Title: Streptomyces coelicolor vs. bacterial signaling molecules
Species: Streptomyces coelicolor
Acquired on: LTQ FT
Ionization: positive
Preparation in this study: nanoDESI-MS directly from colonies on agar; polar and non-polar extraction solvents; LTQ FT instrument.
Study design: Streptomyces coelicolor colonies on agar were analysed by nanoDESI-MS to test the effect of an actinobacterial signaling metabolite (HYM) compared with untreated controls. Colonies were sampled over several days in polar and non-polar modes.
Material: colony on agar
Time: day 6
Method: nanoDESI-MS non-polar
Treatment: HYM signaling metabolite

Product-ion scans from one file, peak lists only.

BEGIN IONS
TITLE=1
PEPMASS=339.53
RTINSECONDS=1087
321.2508 999
303.2567 423
322.2340 397
304.3090 184
320.1611 124
226.2677 55
241.1680 49
254.2452 47
240.0804 45
212.2386 44
282.3440 40
184.2268 37
268.2849 37
210.2018 35
195.1785 34
192.0882 32
135.1573 32
198.2157 30
227.2684 30
149.1614 25
249.0673 25
296.2922 23
323.1887 23
295.2351 23
156.1917 22
294.3191 22
250.2133 21
177.1573 21
255.2062 21
142.1434 20
END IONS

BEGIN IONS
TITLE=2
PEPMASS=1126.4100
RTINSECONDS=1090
392.3017 999
393.3332 195
394.3407 101
1095.1316 48
END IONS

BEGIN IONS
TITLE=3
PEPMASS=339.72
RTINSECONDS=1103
321.2336 999
303.2604 569
322.2983 283
304.2971 124
226.2018 66
240.2970 64
268.3176 49
163.1681 48
254.3044 46
323.2584 45
198.1876 41
184.0759 40
212.2214 36
296.1711 32
320.2941 31
149.0997 25
125.0929 24
191.1685 21
156.1770 21
241.2814 21
211.1737 21
END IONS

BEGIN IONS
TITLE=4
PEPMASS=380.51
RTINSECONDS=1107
238.0582 999
365.2218 815
252.0592 636
239.0684 572
219.0985 451
232.1964 396
362.1922 355
161.0298 329
363.2197 320
218.1494 268
366.2083 266
120.0183 255
134.0124 223
308.2412 214
253.1524 203
361.2178 195
336.2469 191
352.2833 165
289.9809 161
226.1631 143
348.2928 121
350.2548 120
322.3392 105
220.1699 104
364.2056 101
294.2204 90
280.2689 84
240.1083 78
217.2291 68
353.2810 67
175.1375 66
337.2535 66
309.2607 63
162.1336 60
231.0114 54
233.2585 54
END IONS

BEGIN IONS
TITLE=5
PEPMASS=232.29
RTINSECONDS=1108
134.1537 999
148.1051 815
147.1395 519
133.1313 506
176.1328 115
216.2272 97
160.0909 58
END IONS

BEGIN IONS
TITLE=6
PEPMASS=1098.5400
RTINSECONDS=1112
392.2871 999
394.3307 314
393.3060 192
1065.6967 131
1065.1837 88
1066.4552 76
895.4099 38
1007.4065 30
982.3948 22
1074.0520 22
END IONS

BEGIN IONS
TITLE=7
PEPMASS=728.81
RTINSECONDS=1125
609.3647 999
385.2972 760
409.2794 679
319.2790 656
710.4105 578
527.5668 544
709.4348 499
303.3663 462
401.2608 283
419.4198 186
543.3620 121
610.5525 119
692.5139 87
581.2812 85
418.4060 81
411.3271 81
712.5494 80
684.3950 75
410.2688 72
613.4622 70
711.4224 69
420.3589 67
566.5411 67
267.1993 64
683.4760 62
608.5060 58
693.4108 53
529.5413 45
646.0920 43
528.5713 42
707.7636 39
611.6552 39
668.4999 39
555.4210 33
503.4156 33
690.0451 32
END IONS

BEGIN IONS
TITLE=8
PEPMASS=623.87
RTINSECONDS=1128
523.2599 999
423.2567 830
323.3167 472
606.2451 459
524.3669 222
406.1682 219
424.3195 161
506.2990 159
605.2019 154
223.1095 125
607.4216 114
405.2205 110
404.3914 83
324.3193 83
306.2376 75
579.3254 70
279.2786 62
604.3835 57
441.2974 55
507.3140 46
407.2871 42
576.3173 28
379.3195 26
281.0105 26
509.3286 23
587.4293 23
224.1322 22
241.0626 22
562.5112 20
205.9990 20
END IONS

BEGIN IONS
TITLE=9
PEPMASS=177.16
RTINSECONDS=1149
159.1266 999
160.0984 370
158.1507 270
149.1044 258
133.0902 196
148.1159 185
150.1149 167
132.1341 146
134.1311 93
117.0664 90
161.1297 66
131.1221 56
135.9193 48
130.0882 35
120.1344 32
122.0004 31
END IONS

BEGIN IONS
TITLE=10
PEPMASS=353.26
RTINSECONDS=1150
335.1721 999
336.1671 608
334.1143 502
190.1675 251
337.0123 238
292.2081 205
189.0935 126
191.1607 110
252.0798 110
235.0625 106
311.2733 98
222.1725 96
308.2614 96
211.2309 92
306.2347 89
310.0938 84
262.8842 81
309.2344 80
324.0761 79
212.2085 77
237.2898 72
253.1045 68
253.9877 66
241.1851 66
293.2582 60
255.0325 56
318.2268 51
265.1738 51
256.2879 49
142.1671 48
226.0151 43
322.0197 42
320.0894 42
163.0063 40
223.0988 39
325.2682 39
END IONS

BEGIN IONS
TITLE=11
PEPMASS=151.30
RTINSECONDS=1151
133.0919 999
110.0044 676
120.0943 229
134.1243 215
128.0576 205
135.0935 160
124.1332 110
95.0909 38
END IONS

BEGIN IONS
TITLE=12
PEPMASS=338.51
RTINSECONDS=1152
321.2591 999
303.2709 556
322.2769 160
304.3184 102
320.2155 80
319.1809 55
226.2787 53
282.3528 52
240.2518 50
170.1810 46
156.1386 43
212.2524 43
198.2334 38
268.3154 37
184.2266 34
135.0885 34
191.2016 27
167.2021 22
219.1747 20
END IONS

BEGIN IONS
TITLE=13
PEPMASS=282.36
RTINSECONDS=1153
265.2632 999
247.2451 860
199.9564 101
187.1445 97
135.0909 45
266.2727 43
END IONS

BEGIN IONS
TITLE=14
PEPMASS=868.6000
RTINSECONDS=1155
338.3877 999
850.4006 405
475.1779 278
580.5891 105
705.2728 58
747.7273 56
738.5455 55
858.0000 55
599.7273 51
658.4545 51
END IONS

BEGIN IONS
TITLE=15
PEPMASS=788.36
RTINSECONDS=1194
769.4679 999
545.5043 656
771.5477 514
565.3764 413
531.4338 412
770.3651 384
768.4968 247
645.3815 245
755.6923 210
772.2928 201
641.1882 189
546.5486 167
727.4499 149
559.4519 139
647.6260 138
757.6425 129
552.5943 111
744.2686 107
523.4775 104
532.4496 101
465.2442 95
564.3156 85
550.4933 84
517.5912 74
518.6733 72
537.5861 70
589.2263 67
560.6793 63
650.6788 62
743.5000 58
679.1818 47
713.3636 37
735.0000 33
625.9091 32
447.3636 31
530.5455 31
END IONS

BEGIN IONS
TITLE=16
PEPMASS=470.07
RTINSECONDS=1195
441.4632 999
315.2944 697
442.4392 415
452.4030 190
316.3094 168
427.4315 138
288.2321 120
328.2794 97
451.4145 84
232.2672 84
272.2234 53
453.4094 51
262.2490 46
329.2974 45
327.2448 44
287.2876 42
201.0936 40
428.4654 39
314.3198 35
440.4259 34
250.2374 32
286.2255 32
443.4495 31
289.2871 27
188.1647 25
END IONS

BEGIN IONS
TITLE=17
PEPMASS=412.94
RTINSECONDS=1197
396.3279 999
379.3427 607
380.2950 184
397.2563 179
395.3708 55
393.3165 52
383.3389 46
394.3518 43
378.3298 36
256.1767 35
255.1129 33
351.4010 21
END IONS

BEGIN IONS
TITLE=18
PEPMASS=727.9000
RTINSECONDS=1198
609.3687 999
409.2838 889
418.2943 867
385.2576 664
527.4868 545
709.4484 533
303.2344 498
708.3630 488
565.3326 452
319.2148 424
608.2923 356
471.4623 295
489.3567 293
419.3624 288
526.2944 287
566.4557 218
710.4246 216
401.2411 191
580.4968 186
267.2002 150
626.3138 137
610.4861 131
543.5443 127
444.3525 123
420.3140 106
691.5001 94
386.2492 92
410.4528 89
625.3591 87
682.5332 80
367.1638 78
640.1970 65
425.3452 62
528.5031 61
238.2665 61
445.4014 58
END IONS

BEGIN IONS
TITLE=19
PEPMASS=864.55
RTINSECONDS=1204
627.5074 999
625.4566 380
830.6432 283
628.5176 236
665.5674 191
845.5144 186
700.6468 160
844.6745 158
626.5555 104
847.3505 91
831.6987 87
846.5112 84
394.3854 74
395.3452 72
629.3817 58
666.5250 55
437.4997 48
392.3280 41
701.6802 41
667.6335 26
847.8552 23
681.3666 21
END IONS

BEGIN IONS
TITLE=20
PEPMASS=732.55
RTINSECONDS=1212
714.4271 999
613.4722 807
715.4948 740
319.3363 669
401.3046 482
689.2667 416
531.3508 410
413.3770 392
320.3129 381
633.4781 303
321.3182 295
614.4760 289
519.3683 233
412.3848 228
688.3599 219
713.5428 218
411.2651 214
402.2777 211
532.5513 207
403.3273 178
520.3421 142
533.5918 141
530.4621 141
615.4937 124
716.2198 120
491.4999 120
284.2235 115
701.4406 109
612.3246 103
687.5021 101
414.4402 97
395.2554 85
602.3603 84
521.3014 83
449.3688 83
404.3138 80
END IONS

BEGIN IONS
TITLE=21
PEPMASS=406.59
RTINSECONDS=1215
391.2449 999
252.1655 405
309.2258 312
374.2883 299
175.1812 273
392.3519 243
238.2249 231
389.3885 223
239.1973 216
253.1135 201
292.2405 165
244.2646 147
348.3344 134
378.4297 130
306.1973 130
334.2552 129
388.3296 112
293.1372 101
161.0929 98
362.2731 90
226.2139 89
294.1891 88
375.2528 86
295.2626 85
240.1599 81
266.1764 81
280.2084 79
278.1964 77
390.2952 76
349.2666 65
310.3048 65
387.1970 64
364.3017 59
174.1594 58
321.1629 58
308.2365 54
END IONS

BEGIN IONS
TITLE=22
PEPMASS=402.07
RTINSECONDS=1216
201.1220 999
383.2265 893
384.3604 794
210.0240 339
372.4435 328
393.7607 184
357.2720 140
394.3546 101
322.3193 80
342.2204 78
225.1415 69
248.1392 65
386.2273 64
250.3118 56
214.0419 53
311.0909 31
364.7273 28
211.0000 28
368.2727 26
355.3636 25
312.1818 25
END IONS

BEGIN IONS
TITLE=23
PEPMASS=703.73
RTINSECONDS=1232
584.3956 999
319.2656 920
384.2276 688
502.3770 598
383.2247 584
320.1976 567
402.2682 401
583.4099 391
401.2747 360
501.3893 327
201.0914 197
585.3333 129
385.2005 116
202.1358 94
465.5181 80
503.4668 73
403.3019 64
284.2658 63
685.5613 58
684.4837 56
321.2982 51
484.4702 34
302.3629 33
483.3167 29
483.8181 27
466.5184 26
447.3855 24
686.4553 24
301.1528 23
500.8715 23
361.1033 20
END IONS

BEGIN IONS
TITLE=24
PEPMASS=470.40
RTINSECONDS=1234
441.4552 999
315.2677 844
442.4201 480
452.4265 184
316.3716 176
427.4753 175
288.2796 141
443.4817 95
451.4125 85
453.4473 81
232.1668 67
428.4996 56
328.2742 54
262.2982 50
329.3515 50
289.1961 44
287.3002 43
201.0677 43
188.1248 34
327.2468 34
260.2931 34
224.2723 34
234.2947 33
286.2903 32
314.2998 31
174.1593 25
187.0633 24
272.1919 22
454.4753 21
317.3668 21
END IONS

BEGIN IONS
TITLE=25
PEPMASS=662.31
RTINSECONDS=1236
343.0266 999
643.3512 155
344.1317 130
644.4888 127
599.2723 115
441.0550 104
564.4316 71
617.5134 51
410.3092 47
559.5068 40
405.2319 36
645.4565 35
341.1563 34
437.3459 30
424.2987 27
423.2383 26
642.4258 22
319.0465 22
600.3154 22
342.4205 20
345.1778 20
END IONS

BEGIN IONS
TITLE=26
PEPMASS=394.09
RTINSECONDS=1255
379.2652 999
238.0583 299
380.2845 257
239.0746 231
252.1233 222
253.0855 145
378.2788 99
362.2264 96
377.2757 77
161.0136 66
175.0565 59
232.1919 51
240.0688 46
120.0337 44
336.2270 38
254.1589 36
363.2484 32
222.0652 32
308.2119 31
219.1901 29
134.0775 25
280.1265 24
END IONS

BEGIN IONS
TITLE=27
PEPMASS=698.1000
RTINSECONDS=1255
551.5164 999
360.3072 627
552.5785 266
680.5943 262
303.3025 210
385.1942 189
679.5030 180
550.5232 140
560.4035 139
380.9698 130
579.5405 128
681.4305 111
652.2943 95
678.5467 87
580.4501 81
497.4612 77
369.2392 76
379.3409 70
367.3209 62
596.3204 54
513.4841 54
319.2841 53
499.4848 52
461.3744 52
355.0945 47
440.4206 42
498.4591 41
267.0544 34
549.5929 34
653.3776 32
454.2183 28
559.5555 27
395.4569 25
595.5127 25
597.5505 22
581.5516 22
END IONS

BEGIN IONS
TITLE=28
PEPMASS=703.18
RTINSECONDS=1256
319.2541 999
583.3412 979
383.2673 835
501.3979 656
401.2167 529
584.3232 263
384.2625 207
201.1045 190
502.3991 183
320.2150 159
402.1893 136
582.8377 47
585.3896 42
283.1523 37
284.2288 35
685.5372 33
202.2011 32
484.3623 29
301.3424 25
683.5794 25
385.3181 24
382.7244 22
403.3134 22
219.2551 20
519.3638 20
END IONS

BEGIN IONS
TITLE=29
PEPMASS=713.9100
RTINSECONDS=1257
395.2168 999
385.2189 997
595.3709 949
303.2436 917
513.3561 666
319.1748 631
401.3028 342
396.3411 214
596.5155 198
566.5367 186
695.5101 170
386.3596 163
696.5031 150
694.5958 139
529.4849 135
514.5042 131
411.2752 121
267.1777 106
594.4855 100
552.3851 86
512.3770 75
367.3179 68
394.3566 49
313.3299 48
612.3721 46
611.4822 42
669.2701 39
410.3159 33
285.2812 33
668.1921 33
459.3693 32
320.2717 32
682.4644 31
402.2775 30
409.4499 29
475.3638 28
END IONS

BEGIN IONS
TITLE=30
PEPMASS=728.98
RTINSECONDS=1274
319.1855 999
411.2720 892
401.2486 594
611.3301 508
529.4089 449
609.3651 294
409.2620 281
527.4705 249
385.2621 238
303.2317 232
610.4251 119
710.3965 107
410.2922 105
519.2381 102
528.4618 93
709.3915 92
386.3193 47
711.2950 46
543.5170 45
425.2052 40
283.1928 35
320.2505 34
367.1284 27
304.3771 27
267.1367 27
566.4362 27
627.4675 24
511.4906 22
312.3348 22
419.3007 21
615.5073 21
420.3857 21
692.3226 20
END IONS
